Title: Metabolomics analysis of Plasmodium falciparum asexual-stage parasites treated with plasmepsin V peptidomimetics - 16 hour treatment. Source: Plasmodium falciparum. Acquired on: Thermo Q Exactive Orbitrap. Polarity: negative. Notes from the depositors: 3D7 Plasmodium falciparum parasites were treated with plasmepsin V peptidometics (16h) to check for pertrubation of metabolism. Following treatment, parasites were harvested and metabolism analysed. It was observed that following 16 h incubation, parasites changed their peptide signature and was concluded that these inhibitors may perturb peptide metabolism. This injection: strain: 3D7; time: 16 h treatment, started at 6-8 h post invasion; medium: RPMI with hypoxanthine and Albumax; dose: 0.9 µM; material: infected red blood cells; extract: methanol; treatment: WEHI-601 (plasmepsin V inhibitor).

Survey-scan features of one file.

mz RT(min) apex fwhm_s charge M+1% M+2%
668.340 4.32 3.5e5 17 - - -
488.359 4.32 2.0e5 18 - - -
348.388 4.32 1.5e5 7 - - -
327.117 4.32 1.3e5 10 - - -
524.278 4.34 1.8e5 10 - - -
501.281 4.35 2.6e5 17 - - -
486.344 4.35 2.5e5 18 1 36 -
606.340 4.35 2.2e5 18 - - -
690.324 4.35 1.7e5 15 - - -
581.330 4.35 1.5e5 14 - - -
327.135 4.35 1.1e5 14 - - -
314.270 4.35 1.1e5 8 - - -
350.138 4.35 9.7e4 9 - - -
785.544 4.35 9.4e4 29 - - -
562.276 4.35 8.0e4 9 - - -
712.306 4.35 7.9e4 11 - - -
163.077 4.37 2.1e5 8 - - -
666.325 4.37 1.7e5 17 - - -
238.595 4.37 1.3e5 7 - - -
688.307 4.37 1.0e5 6 - - -
462.299 4.37 9.6e4 8 - - -
285.207 4.37 8.4e4 6 - - -
464.315 4.38 1.8e5 13 - - -
604.325 4.38 1.7e5 15 - - -
498.262 4.38 1.5e5 15 - - -
435.252 4.38 1.4e5 15 - - -
188.922 4.38 1.3e5 7 - - -
606.242 4.38 1.2e5 8 - - -
669.343 4.38 1.2e5 7 - - -
541.333 4.38 1.2e5 9 - - -
239.140 4.38 1.1e5 23 - - -
572.343 4.38 8.9e4 12 - - -
485.265 4.38 8.3e4 12 - - -
662.291 4.40 2.5e5 13 1 43 -
480.309 4.40 2.4e5 16 1 19 -
462.869 4.40 1.9e5 16 - - -
165.041 4.40 1.7e5 13 - - -
437.266 4.40 1.5e5 16 - - -
459.250 4.40 1.1e5 12 - - -
208.098 4.40 9.1e4 11 - - -
554.348 4.40 8.6e4 8 - - -
460.329 4.41 2.4e5 17 1 40 -
448.307 4.41 1.4e5 10 - - -
641.314 4.41 1.2e5 12 - - -
264.158 4.41 9.1e4 7 - - -
607.343 4.41 8.9e4 7 - - -
283.109 4.41 8.0e4 12 - - -
453.201 4.41 7.8e4 10 - - -
481.233 4.41 7.6e4 10 - - -
602.310 4.41 7.5e4 10 - - -
570.340 4.43 2.7e5 16 1 30 -
578.308 4.43 2.6e5 17 1 34 -
409.236 4.43 2.4e5 16 1 34 -
512.300 4.43 8.9e4 11 - - -
527.321 4.43 8.2e4 9 - - -
540.331 4.45 2.9e5 16 - - -
381.203 4.45 1.7e5 31 - - -
568.364 4.45 1.2e5 12 - - -
351.034 4.45 1.1e5 6 - - -
298.114 4.45 1.0e5 9 - - -
760.517 4.45 9.6e4 10 - - -
328.249 4.45 8.1e4 8 - - -
206.960 4.45 5.9e4 24 - - -
192.067 4.46 3.5e5 16 - - -
558.332 4.46 2.4e5 13 - - -
474.261 4.46 2.1e5 12 1 47 -
436.284 4.46 1.8e5 11 - - -
271.167 4.46 1.6e5 7 - - -
558.244 4.46 1.2e5 13 - - -
179.071 4.46 1.0e5 8 - - -
684.274 4.46 9.5e4 6 - - -
544.309 4.46 8.4e4 13 - - -
353.112 4.48 1.9e5 8 - - -
337.239 4.48 1.2e5 5 - - -
664.307 4.48 9.0e4 11 - - -
397.076 4.48 8.8e4 7 - - -
122.958 4.48 8.6e4 6 - - -
96.970 4.48 8.6e4 12 - - -
632.599 4.48 7.7e4 9 - - -
826.519 4.48 6.2e4 14 - - -
819.629 4.48 5.7e4 7 - - -
526.317 4.49 2.6e5 14 - - -
431.219 4.49 1.4e5 13 - - -
457.234 4.49 1.1e5 12 - - -
554.310 4.49 1.1e5 10 - - -
542.309 4.49 1.0e5 12 - - -
188.912 4.49 8.2e4 6 - - -
297.125 4.49 7.8e4 17 - - -
321.086 4.49 7.8e4 8 - - -
357.083 4.51 1.9e5 9 - - -
299.104 4.52 2.1e5 8 - - -
129.092 4.52 2.0e5 9 - - -
542.346 4.52 2.0e5 14 - - -
188.968 4.52 1.6e5 6 - - -
268.606 4.52 1.4e5 5 - - -
168.116 4.52 9.4e4 5 - - -
122.950 4.52 7.8e4 4 - - -
100.997 4.52 7.4e4 6 - - -
188.916 4.52 7.3e4 8 - - -
667.423 4.54 1.4e5 12 - - -
